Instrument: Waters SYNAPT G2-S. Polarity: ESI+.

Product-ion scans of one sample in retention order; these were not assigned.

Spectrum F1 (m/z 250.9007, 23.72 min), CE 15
216.8525 ... 97, 208.9818 ... 43, 198.0248 ... 43, 176.9560 ... 51, 162.8592 ... 49, 152.0661 ... 66, 151.9246 ... 100, 141.0702 ... 51, 136.8757 ... 54, 134.9208 ... 63

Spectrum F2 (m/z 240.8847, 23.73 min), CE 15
222.9121 ... 65, 206.8582 ... 35, 198.9298 ... 100, 173.8578 ... 41, 172.8611 ... 45, 160.8844 ... 39, 156.8876 ... 59, 150.9161 ... 40, 150.9049 ... 39, 132.9035 ... 43

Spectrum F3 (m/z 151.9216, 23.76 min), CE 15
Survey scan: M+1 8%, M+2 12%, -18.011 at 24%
146.0630 ... 100

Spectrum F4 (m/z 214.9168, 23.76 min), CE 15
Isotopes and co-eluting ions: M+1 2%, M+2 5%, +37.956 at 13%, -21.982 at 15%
198.9314 ... 97, 169.0739 ... 84, 162.9395 ... 100, 146.0691 ... 37, 145.0211 ... 37, 140.9195 ... 84, 136.9218 ... 55, 132.9025 ... 45

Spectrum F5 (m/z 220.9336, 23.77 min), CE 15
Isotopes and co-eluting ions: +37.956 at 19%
188.8292 ... 29, 151.9235 ... 100, 150.9150 ... 92, 147.9968 ... 40, 134.8901 ... 44, 133.9139 ... 75, 133.9085 ... 35, 133.8998 ... 29, 132.9028 ... 96, 112.8950 ... 29

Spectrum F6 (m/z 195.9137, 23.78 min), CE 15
156.8894 ... 48, 154.9077 ... 45, 151.9218 ... 54, 150.9601 ... 100, 140.9511 ... 55, 138.8878 ... 36, 136.9833 ... 40, 134.9395 ... 67, 132.9045 ... 45, 116.9316 ... 63

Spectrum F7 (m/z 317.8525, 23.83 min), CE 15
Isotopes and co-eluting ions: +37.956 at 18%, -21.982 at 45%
282.8819 ... 44, 260.9453 ... 43, 259.8175 ... 32, 240.8744 ... 41, 232.8448 ... 33, 232.8323 ... 46, 222.8832 ... 62, 208.8591 ... 100, 188.8665 ... 30, 172.8630 ... 56

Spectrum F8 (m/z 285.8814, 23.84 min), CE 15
250.8983 ... 6, 250.8300 ... 7, 245.8967 ... 8, 227.8863 ... 14, 220.8454 ... 5, 212.8674 ... 15, 211.8711 ... 6, 210.8723 ... 5, 209.8740 ... 100, 192.8727 ... 8

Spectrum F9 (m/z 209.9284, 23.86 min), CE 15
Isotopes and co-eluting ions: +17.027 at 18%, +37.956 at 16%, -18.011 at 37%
190.9325 ... 23, 167.9162 ... 46, 166.9606 ... 20, 152.0566 ... 23, 151.8950 ... 15, 149.9065 ... 100, 148.9152 ... 15, 132.9056 ... 64, 132.9013 ... 14, 129.9097 ... 23

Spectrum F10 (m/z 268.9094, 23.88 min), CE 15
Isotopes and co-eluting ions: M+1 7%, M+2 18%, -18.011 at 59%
232.8540 ... 50, 229.8939 ... 42, 210.8780 ... 92, 209.8731 ... 46, 192.8718 ... 56, 176.0644 ... 50, 172.9034 ... 60, 160.9138 ... 100, 140.9560 ... 40, 137.9210 ... 40

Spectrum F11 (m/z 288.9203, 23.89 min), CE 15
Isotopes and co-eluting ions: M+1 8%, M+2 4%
215.8302 ... 33, 212.8832 ... 44, 212.8667 ... 34, 210.8705 ... 100, 200.8794 ... 32, 198.9294 ... 32, 185.8800 ... 36, 141.9164 ... 45, 140.9171 ... 58, 113.8725 ... 30

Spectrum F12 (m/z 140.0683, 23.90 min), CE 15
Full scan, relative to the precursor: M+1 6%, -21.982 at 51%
121.0402 ... 100, 108.0916 ... 25

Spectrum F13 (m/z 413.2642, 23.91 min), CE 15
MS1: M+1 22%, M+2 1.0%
355.8050 ... 61, 334.7896 ... 84, 327.3276 ... 63, 291.7924 ... 58, 283.7975 ... 63, 267.8101 ... 58, 265.8122 ... 100, 245.1793 ... 60, 240.8635 ... 93, 190.9366 ... 70

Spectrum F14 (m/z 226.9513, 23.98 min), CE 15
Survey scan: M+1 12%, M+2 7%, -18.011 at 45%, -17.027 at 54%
194.9560 ... 65, 144.0450 ... 100, 139.9165 ... 58, 132.9031 ... 73

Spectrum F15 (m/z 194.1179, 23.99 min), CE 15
156.8929 ... 74, 106.9549 ... 100

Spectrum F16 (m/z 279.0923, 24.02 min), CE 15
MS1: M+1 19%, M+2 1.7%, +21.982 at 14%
279.0918 ... 58, 216.8582 ... 3, 202.0514 ... 11, 202.0464 ... 4, 201.0462 ... 100, 183.0381 ... 9, 173.0518 ... 15, 148.0360 ... 3, 133.0211 ... 3

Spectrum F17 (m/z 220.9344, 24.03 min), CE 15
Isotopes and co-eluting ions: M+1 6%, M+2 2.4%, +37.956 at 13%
191.0018 ... 39, 169.9357 ... 45, 151.9232 ... 75, 150.9100 ... 43, 133.9158 ... 37, 124.9170 ... 100, 118.9486 ... 39, 113.9242 ... 37, 113.9074 ... 43, 110.1138 ... 53

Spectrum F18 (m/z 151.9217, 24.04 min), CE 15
149.7988 ... 100

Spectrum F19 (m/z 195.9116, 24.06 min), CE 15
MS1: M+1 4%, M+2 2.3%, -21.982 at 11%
159.1843 ... 48, 150.9619 ... 45, 138.9650 ... 39, 138.9600 ... 76, 135.9035 ... 58, 120.9502 ... 100, 120.8971 ... 70, 118.9185 ... 45, 108.0553 ... 51, 100.9486 ... 52

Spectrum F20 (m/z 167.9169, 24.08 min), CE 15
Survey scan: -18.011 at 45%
164.5865 ... 100, 140.9665 ... 80, 122.9412 ... 42, 118.5774 ... 56, 105.2431 ... 42

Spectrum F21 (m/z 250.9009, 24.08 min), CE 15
243.2176 ... 54, 216.8603 ... 56, 198.1013 ... 49, 196.0793 ... 40, 150.9132 ... 52, 150.9083 ... 100, 133.9023 ... 37, 131.9198 ... 33, 130.8960 ... 37, 116.9293 ... 56

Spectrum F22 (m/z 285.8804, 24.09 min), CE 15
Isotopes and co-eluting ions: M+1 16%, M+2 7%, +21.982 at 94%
251.8968 ... 23, 250.9050 ... 16, 245.8919 ... 11, 229.8730 ... 10, 227.8777 ... 21, 211.8683 ... 12, 209.8719 ... 100, 186.9258 ... 10, 150.8758 ... 9, 128.8718 ... 12

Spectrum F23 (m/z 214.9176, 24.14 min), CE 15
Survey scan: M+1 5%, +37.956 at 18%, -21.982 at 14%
201.0483 ... 100, 114.9163 ... 47, 107.4654 ... 47

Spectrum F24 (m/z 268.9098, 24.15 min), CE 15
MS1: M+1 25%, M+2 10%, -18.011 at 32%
251.8685 ... 24, 231.9530 ... 27, 208.0205 ... 28, 206.9013 ... 53, 192.8732 ... 100, 176.9096 ... 26, 167.8683 ... 26, 164.0030 ... 27, 131.8401 ... 22, 112.8999 ... 27

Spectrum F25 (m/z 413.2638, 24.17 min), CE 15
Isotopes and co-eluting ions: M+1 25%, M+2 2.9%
409.5010 ... 95, 373.7770 ... 72, 355.8018 ... 92, 297.2829 ... 82, 292.7941 ... 72, 281.1825 ... 67, 264.9081 ... 100, 248.8772 ... 72, 186.1944 ... 69, 162.9429 ... 79

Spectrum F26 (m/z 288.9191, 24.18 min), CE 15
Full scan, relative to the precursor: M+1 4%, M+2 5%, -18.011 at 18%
214.8393 ... 49, 211.8674 ... 56, 210.8718 ... 100, 204.9154 ... 56, 204.8297 ... 51, 172.8591 ... 49, 152.9047 ... 58, 136.0607 ... 69, 128.8729 ... 58, 122.9412 ... 44

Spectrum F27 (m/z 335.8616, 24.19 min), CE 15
289.8445 ... 60, 256.8148 ... 68, 247.8744 ... 72, 230.8481 ... 72, 217.8676 ... 84, 206.9006 ... 78, 195.8192 ... 78, 191.0018 ... 58, 165.1011 ... 78, 140.0180 ... 100

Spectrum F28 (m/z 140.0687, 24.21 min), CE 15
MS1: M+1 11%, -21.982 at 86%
116.5341 ... 75, 111.3619 ... 100

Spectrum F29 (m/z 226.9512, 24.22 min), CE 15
209.0549 ... 26, 193.0825 ... 29, 158.9238 ... 29, 157.8896 ... 26, 156.8915 ... 100, 150.9107 ... 23, 149.9075 ... 70, 133.9043 ... 24, 122.9428 ... 27, 118.9229 ... 29

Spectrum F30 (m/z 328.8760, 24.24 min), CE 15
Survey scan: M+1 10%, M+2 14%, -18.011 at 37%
311.8398 ... 45, 305.8607 ... 55, 287.8497 ... 71, 272.9070 ... 100, 271.8400 ... 44, 270.8448 ... 71, 249.8306 ... 58, 227.8604 ... 44, 191.1054 ... 47, 178.8852 ... 94

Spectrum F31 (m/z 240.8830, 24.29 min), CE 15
214.0795 ... 84, 201.0757 ... 60, 180.0804 ... 76, 162.9342 ... 100, 156.0888 ... 76

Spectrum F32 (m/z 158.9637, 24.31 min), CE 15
142.0405 ... 100

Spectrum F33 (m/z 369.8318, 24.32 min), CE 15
309.7964 ... 58, 283.8864 ... 36, 279.7987 ... 42, 272.7936 ... 57, 253.8476 ... 49, 247.8918 ... 44, 244.7943 ... 100, 156.8949 ... 44, 137.9210 ... 42, 116.9292 ... 35

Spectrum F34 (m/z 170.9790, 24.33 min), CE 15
169.9475 ... 100

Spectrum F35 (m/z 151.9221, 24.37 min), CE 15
131.6315 ... 48, 113.9664 ... 100

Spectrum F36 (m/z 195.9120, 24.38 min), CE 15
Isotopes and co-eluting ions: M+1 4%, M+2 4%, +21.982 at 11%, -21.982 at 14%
189.0510 ... 30, 168.9759 ... 35, 158.9706 ... 41, 155.0565 ... 100, 136.8995 ... 41, 133.9094 ... 30, 121.0770 ... 43, 116.9317 ... 65, 108.0516 ... 70

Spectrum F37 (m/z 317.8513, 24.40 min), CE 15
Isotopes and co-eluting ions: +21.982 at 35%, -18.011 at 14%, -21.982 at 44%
290.1174 ... 46, 280.8357 ... 39, 279.8100 ... 36, 275.9174 ... 100, 245.0817 ... 31, 193.8572 ... 31, 180.8934 ... 31, 159.9587 ... 34, 148.0607 ... 43, 132.9034 ... 59

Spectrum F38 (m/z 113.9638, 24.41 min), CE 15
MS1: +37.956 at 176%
111.5518 ... 100

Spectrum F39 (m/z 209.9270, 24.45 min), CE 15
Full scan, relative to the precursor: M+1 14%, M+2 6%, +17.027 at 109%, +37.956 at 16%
168.9252 ... 88, 154.0751 ... 94, 149.9054 ... 92, 124.0482 ... 100

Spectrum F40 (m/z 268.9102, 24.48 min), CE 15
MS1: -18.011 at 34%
236.8650 ... 20, 216.8782 ... 18, 210.8807 ... 100, 210.8729 ... 29, 206.8971 ... 20, 197.7999 ... 18, 189.8709 ... 25, 157.7989 ... 17, 151.8901 ... 24, 144.9080 ... 28

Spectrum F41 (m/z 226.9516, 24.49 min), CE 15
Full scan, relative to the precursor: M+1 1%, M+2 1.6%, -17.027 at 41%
190.9265 ... 52, 180.1010 ... 54, 176.8956 ... 60, 167.9165 ... 75, 156.8909 ... 58, 151.9003 ... 55, 150.9061 ... 77, 144.9304 ... 80, 138.9953 ... 55, 132.9022 ... 100

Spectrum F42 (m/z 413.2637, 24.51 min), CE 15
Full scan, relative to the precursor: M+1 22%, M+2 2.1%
413.2638 ... 100, 323.8284 ... 40, 301.1387 ... 52, 267.7984 ... 46, 263.8116 ... 86, 213.1686 ... 40, 206.8215 ... 43, 192.9034 ... 85, 144.9277 ... 45, 140.0675 ... 65

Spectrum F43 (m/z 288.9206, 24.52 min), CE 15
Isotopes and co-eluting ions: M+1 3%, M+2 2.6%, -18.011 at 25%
232.8240 ... 75, 231.8664 ... 47, 229.8868 ... 44, 216.8879 ... 58, 172.8647 ... 100, 172.8578 ... 45, 168.9263 ... 83, 164.1073 ... 49, 149.9056 ... 42, 128.8704 ... 67

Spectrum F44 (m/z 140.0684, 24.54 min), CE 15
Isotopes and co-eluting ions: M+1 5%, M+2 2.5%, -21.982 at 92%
129.8359 ... 100

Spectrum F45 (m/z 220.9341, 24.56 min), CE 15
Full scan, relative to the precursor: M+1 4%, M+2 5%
195.1850 ... 51, 164.0422 ... 65, 151.9193 ... 63, 150.0548 ... 48, 134.8929 ... 62, 133.9111 ... 86, 132.9052 ... 100, 119.0882 ... 52, 116.0567 ... 37, 111.8919 ... 44

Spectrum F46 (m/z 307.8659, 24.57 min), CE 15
268.9095 ... 7, 250.8972 ... 19, 227.8858 ... 17, 210.8761 ... 5, 210.8702 ... 5, 209.8723 ... 100, 207.8766 ... 7, 193.8703 ... 7, 192.8706 ... 5, 171.8598 ... 5

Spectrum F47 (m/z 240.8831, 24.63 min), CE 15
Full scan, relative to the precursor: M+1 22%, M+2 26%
222.9017 ... 46, 195.8878 ... 85, 185.0443 ... 46, 180.9322 ... 74, 173.8619 ... 100, 137.1645 ... 46, 132.9035 ... 78, 128.0586 ... 61, 115.8866 ... 41, 113.0185 ... 85

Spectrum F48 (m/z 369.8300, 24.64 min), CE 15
323.6581 ... 81, 316.7685 ... 78, 311.7975 ... 78, 304.8268 ... 81, 277.8060 ... 86, 249.8404 ... 97, 241.8490 ... 100, 241.0305 ... 81, 196.8881 ... 78, 193.1251 ... 84

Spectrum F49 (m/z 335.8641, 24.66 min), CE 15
333.7098 ... 65, 326.1293 ... 80, 302.8667 ... 65, 294.8345 ... 83, 259.8385 ... 55, 252.8405 ... 62, 233.8575 ... 75, 187.8525 ... 52, 187.8356 ... 67, 171.8589 ... 100

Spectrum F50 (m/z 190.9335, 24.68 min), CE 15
179.8666 ... 50, 166.0835 ... 21, 156.0550 ... 23, 150.9188 ... 21, 150.9134 ... 44, 143.0871 ... 20, 134.8900 ... 21, 132.9028 ... 100, 122.9509 ... 31, 115.0561 ... 23

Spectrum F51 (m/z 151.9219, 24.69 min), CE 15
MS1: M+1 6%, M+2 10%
136.9321 ... 83, 118.9229 ... 100, 116.9321 ... 69

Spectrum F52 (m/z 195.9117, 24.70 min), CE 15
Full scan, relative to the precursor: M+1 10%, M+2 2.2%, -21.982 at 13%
166.9854 ... 49, 154.0651 ... 49, 138.9626 ... 46, 134.9423 ... 100, 134.8966 ... 49, 133.9116 ... 38, 105.1457 ... 36

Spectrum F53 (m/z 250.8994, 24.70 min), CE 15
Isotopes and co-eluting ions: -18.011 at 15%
225.1158 ... 40, 202.9228 ... 43, 180.9192 ... 45, 173.0016 ... 80, 167.9155 ... 62, 151.9242 ... 47, 151.9189 ... 75, 151.9112 ... 60, 133.9107 ... 100, 132.9059 ... 78

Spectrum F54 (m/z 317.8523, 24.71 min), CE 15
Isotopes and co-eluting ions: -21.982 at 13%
270.8493 ... 65, 256.8739 ... 100, 229.8914 ... 52, 193.8441 ... 57, 189.8598 ... 67, 187.8616 ... 74, 184.8873 ... 93, 183.1342 ... 50, 171.8606 ... 78, 116.9312 ... 74

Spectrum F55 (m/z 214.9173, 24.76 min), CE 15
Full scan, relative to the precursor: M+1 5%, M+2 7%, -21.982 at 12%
177.0909 ... 66, 154.9055 ... 84, 132.9060 ... 100

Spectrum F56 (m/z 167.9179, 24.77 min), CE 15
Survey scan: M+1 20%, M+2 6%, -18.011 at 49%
126.0898 ... 72, 115.0510 ... 100

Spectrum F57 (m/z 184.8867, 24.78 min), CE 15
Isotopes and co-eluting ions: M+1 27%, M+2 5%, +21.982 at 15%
148.0862 ... 43, 132.9085 ... 65, 122.9577 ... 100, 122.9536 ... 53, 120.9416 ... 55

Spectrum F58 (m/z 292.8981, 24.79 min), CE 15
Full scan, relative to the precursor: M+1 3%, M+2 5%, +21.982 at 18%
260.8931 ... 52, 232.8260 ... 55, 216.8846 ... 100, 211.8873 ... 56, 210.8824 ... 44, 209.8731 ... 58, 204.8330 ... 45, 190.8987 ... 44, 187.2300 ... 50, 122.9469 ... 44

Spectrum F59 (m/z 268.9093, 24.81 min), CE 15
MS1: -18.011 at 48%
252.8715 ... 38, 213.1140 ... 38, 212.8824 ... 44, 212.8528 ... 62, 210.8786 ... 100, 206.9010 ... 59, 167.0715 ... 39, 135.0005 ... 37, 112.8973 ... 42, 103.9490 ... 59

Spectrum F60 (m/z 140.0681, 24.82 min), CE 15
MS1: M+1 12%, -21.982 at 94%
127.8407 ... 100

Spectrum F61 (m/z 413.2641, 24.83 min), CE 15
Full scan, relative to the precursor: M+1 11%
413.2682 ... 100, 373.8201 ... 83, 352.7913 ... 87, 334.0307 ... 66, 300.8542 ... 64, 273.8392 ... 57, 265.8055 ... 100, 252.8544 ... 74, 183.1185 ... 85, 136.0615 ... 53

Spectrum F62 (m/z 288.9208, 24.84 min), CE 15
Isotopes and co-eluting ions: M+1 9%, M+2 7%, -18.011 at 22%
284.7992 ... 31, 229.8709 ... 24, 212.8707 ... 79, 211.8711 ... 59, 211.8646 ... 23, 210.8695 ... 27, 209.8747 ... 100, 198.8711 ... 22, 196.8937 ... 22, 189.8699 ... 54

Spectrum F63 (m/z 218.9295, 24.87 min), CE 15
178.9648 ... 30, 178.9103 ... 54, 174.8791 ... 25, 166.0842 ... 29, 148.9141 ... 100, 146.1594 ... 48, 141.0126 ... 25, 132.0138 ... 25, 131.9159 ... 53, 112.8998 ... 32

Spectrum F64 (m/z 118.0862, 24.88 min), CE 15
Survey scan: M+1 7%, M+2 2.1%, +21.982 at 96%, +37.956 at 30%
118.0878 ... 100

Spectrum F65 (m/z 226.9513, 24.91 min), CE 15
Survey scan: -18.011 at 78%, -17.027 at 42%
178.9078 ... 45, 174.8950 ... 100

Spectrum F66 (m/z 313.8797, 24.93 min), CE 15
264.9070 ... 100, 249.3146 ... 82, 245.8887 ... 74, 226.8916 ... 87, 224.8545 ... 95, 208.8508 ... 77, 205.8479 ... 87, 204.8365 ... 77, 188.8333 ... 74, 171.8602 ... 74

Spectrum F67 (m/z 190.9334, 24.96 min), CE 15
168.9263 ... 38, 152.9194 ... 38, 150.9177 ... 64, 135.9427 ... 33, 135.0462 ... 33, 133.9016 ... 40, 132.9162 ... 51, 132.9054 ... 100, 120.0430 ... 33, 107.0495 ... 38

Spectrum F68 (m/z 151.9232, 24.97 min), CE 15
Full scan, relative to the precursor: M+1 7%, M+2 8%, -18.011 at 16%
134.9405 ... 33, 127.7986 ... 100

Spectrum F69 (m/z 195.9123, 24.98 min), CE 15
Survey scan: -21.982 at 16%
185.9285 ... 78, 156.9646 ... 70, 156.8943 ... 100, 151.9226 ... 54, 138.9496 ... 57, 136.8938 ... 89, 132.9012 ... 57, 128.0656 ... 65, 116.9293 ... 49, 108.0526 ... 65

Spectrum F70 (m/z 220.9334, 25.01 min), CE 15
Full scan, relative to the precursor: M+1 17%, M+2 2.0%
207.1436 ... 24, 183.9046 ... 27, 183.2086 ... 21, 173.0300 ... 40, 167.0106 ... 66, 164.9589 ... 25, 151.9247 ... 100, 133.9104 ... 29, 122.9800 ... 38, 115.0534 ... 20
